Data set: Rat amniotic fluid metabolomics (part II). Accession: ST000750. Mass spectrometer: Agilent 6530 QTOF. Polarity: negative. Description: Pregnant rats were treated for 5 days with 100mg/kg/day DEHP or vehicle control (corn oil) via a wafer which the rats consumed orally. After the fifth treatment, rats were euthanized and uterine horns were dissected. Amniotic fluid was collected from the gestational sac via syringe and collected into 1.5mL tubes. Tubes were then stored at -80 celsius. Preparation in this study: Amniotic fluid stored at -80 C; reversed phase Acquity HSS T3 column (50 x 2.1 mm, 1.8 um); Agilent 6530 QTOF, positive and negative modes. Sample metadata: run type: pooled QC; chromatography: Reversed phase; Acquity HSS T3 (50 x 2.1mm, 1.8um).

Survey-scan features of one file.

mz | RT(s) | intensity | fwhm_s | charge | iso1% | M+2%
201.052 | 83 | 2.2e3 | 3 | - | - | -
147.025 | 83 | 2.0e3 | 9 | - | - | -
232.996 | 83 | 1.9e3 | 5 | - | - | -
269.088 | 83 | 1.5e3 | 13 | - | - | -
197.024 | 83 | 1.4e3 | 6 | - | - | -
228.984 | 83 | 1.3e3 | 5 | - | - | -
248.974 | 83 | 1.2e3 | 6 | - | - | -
283.100 | 83 | 1.1e3 | 6 | - | - | -
317.098 | 84 | 3.6e3 | 6 | - | - | -
144.030 | 84 | 1.6e3 | 7 | - | - | -
331.112 | 84 | 1.1e3 | 4 | - | - | -
139.017 | 84 | 1.0e3 | 4 | - | - | -
133.050 | 84 | 5.0e3 | 6 | 1 | 12 | -
199.031 | 84 | 1.4e3 | 6 | - | - | -
239.016 | 84 | 1.2e3 | 9 | - | - | -
92.928 | 85 | 1.2e3 | 24 | - | - | -
176.900 | 85 | 1.2e3 | 17 | - | - | -
239.022 | 85 | 1.1e3 | 5 | - | - | -
238.889 | 85 | 1.1e3 | 3 | - | - | -
142.051 | 85 | 1.1e3 | 8 | - | - | -
281.099 | 85 | 1.1e3 | 3 | - | - | -
156.915 | 86 | 2.4e3 | 30 | - | - | -
164.836 | 86 | 2.3e3 | 15 | - | - | -
293.058 | 86 | 2.3e3 | 5 | - | - | -
242.100 | 86 | 2.0e3 | 8 | - | - | -
247.040 | 86 | 1.4e3 | 5 | - | - | -
260.874 | 86 | 9.3e2 | 10 | - | - | -
400.112 | 86 | 3.3e3 | 6 | 1 | 35 | -
293.054 | 86 | 2.5e3 | 5 | 1 | 30 | -
209.064 | 86 | 1.7e3 | 31 | - | - | -
290.080 | 86 | 1.5e3 | 11 | - | - | -
272.067 | 86 | 1.1e3 | 4 | - | - | -
235.095 | 86 | 1.0e3 | 5 | - | - | -
129.021 | 87 | 4.5e3 | 5 | - | - | -
173.009 | 87 | 4.0e3 | 5 | - | - | -
145.059 | 87 | 3.8e3 | 4 | - | - | -
290.933 | 87 | 1.7e3 | 4 | - | - | -
290.078 | 87 | 1.4e3 | 8 | - | - | -
228.072 | 87 | 1.3e3 | 3 | - | - | -
257.957 | 87 | 4.3e3 | 8 | - | - | -
257.079 | 87 | 3.7e3 | 7 | - | - | -
270.077 | 87 | 2.0e3 | 5 | - | - | -
254.950 | 87 | 1.9e3 | 9 | - | - | -
202.073 | 87 | 1.3e3 | 6 | - | - | -
346.133 | 87 | 1.1e3 | 6 | - | - | -
445.187 | 88 | 4.7e3 | 10 | - | - | -
377.151 | 88 | 3.0e3 | 10 | - | - | -
190.047 | 88 | 2.6e3 | 3 | - | - | -
413.120 | 88 | 2.4e3 | 11 | - | - | -
419.133 | 88 | 1.3e3 | 7 | - | - | -
257.958 | 88 | 4.5e3 | 11 | - | - | -
351.148 | 88 | 4.0e3 | 11 | - | - | -
338.181 | 88 | 3.1e3 | 6 | - | - | -
199.076 | 88 | 2.7e3 | 12 | - | - | -
383.110 | 88 | 2.2e3 | 9 | - | - | -
305.050 | 88 | 1.9e3 | 11 | - | - | -
578.287 | 88 | 1.7e3 | 9 | - | - | -
256.954 | 88 | 1.5e3 | 9 | - | - | -
482.166 | 88 | 1.3e3 | 10 | - | - | -
292.931 | 88 | 1.2e3 | 14 | - | - | -
362.110 | 88 | 1.2e3 | 8 | - | - | -
283.260 | 88 | 1.1e3 | 10 | - | - | -
192.022 | 88 | 1.1e3 | 5 | - | - | -
192.057 | 88 | 9.7e2 | 6 | - | - | -
88.040 | 89 | 2.2e3 | 4 | - | - | -
402.109 | 89 | 2.2e3 | 10 | - | - | -
256.028 | 89 | 2.0e3 | 7 | - | - | -
483.161 | 89 | 2.0e3 | 10 | - | - | -
73.030 | 89 | 2.0e3 | 4 | - | - | -
375.165 | 89 | 1.4e3 | 10 | - | - | -
311.148 | 89 | 1.1e3 | 7 | - | - | -
286.106 | 89 | 1.0e3 | 4 | - | - | -
362.104 | 89 | 1.0e3 | 7 | - | - | -
215.162 | 89 | 9.6e2 | 8 | - | - | -
245.062 | 89 | 2.9e3 | 11 | - | - | -
353.075 | 89 | 2.1e3 | 11 | 1 | 29 | -
360.101 | 89 | 2.1e3 | 10 | - | - | -
318.018 | 89 | 1.9e3 | 10 | - | - | -
404.109 | 89 | 1.4e3 | 6 | - | - | -
452.211 | 89 | 1.3e3 | 10 | - | - | -
317.021 | 89 | 1.3e3 | 6 | - | - | -
306.079 | 89 | 1.1e3 | 10 | - | - | -
333.054 | 89 | 1.0e3 | 6 | - | - | -
213.012 | 89 | 9.7e2 | 11 | - | - | -
189.046 | 89 | 9.4e2 | 10 | - | - | -
145.056 | 90 | 3.7e3 | 9 | - | - | -
220.990 | 90 | 1.3e3 | 10 | - | - | -
406.103 | 90 | 1.3e3 | 11 | - | - | -
120.016 | 90 | 1.1e3 | 13 | - | - | -
256.115 | 90 | 4.5e3 | 15 | - | - | -
304.090 | 90 | 2.4e3 | 8 | - | - | -
201.058 | 90 | 2.2e3 | 8 | - | - | -
162.041 | 90 | 1.6e3 | 6 | - | - | -
412.060 | 90 | 1.1e3 | 10 | - | - | -
233.005 | 90 | 1.0e3 | 5 | - | - | -
317.095 | 91 | 2.1e3 | 5 | - | - | -
174.076 | 91 | 1.8e3 | 9 | - | - | -
292.073 | 91 | 1.8e3 | 4 | - | - | -
324.101 | 91 | 1.6e3 | 15 | - | - | -
419.126 | 91 | 1.5e3 | 3 | - | - | -
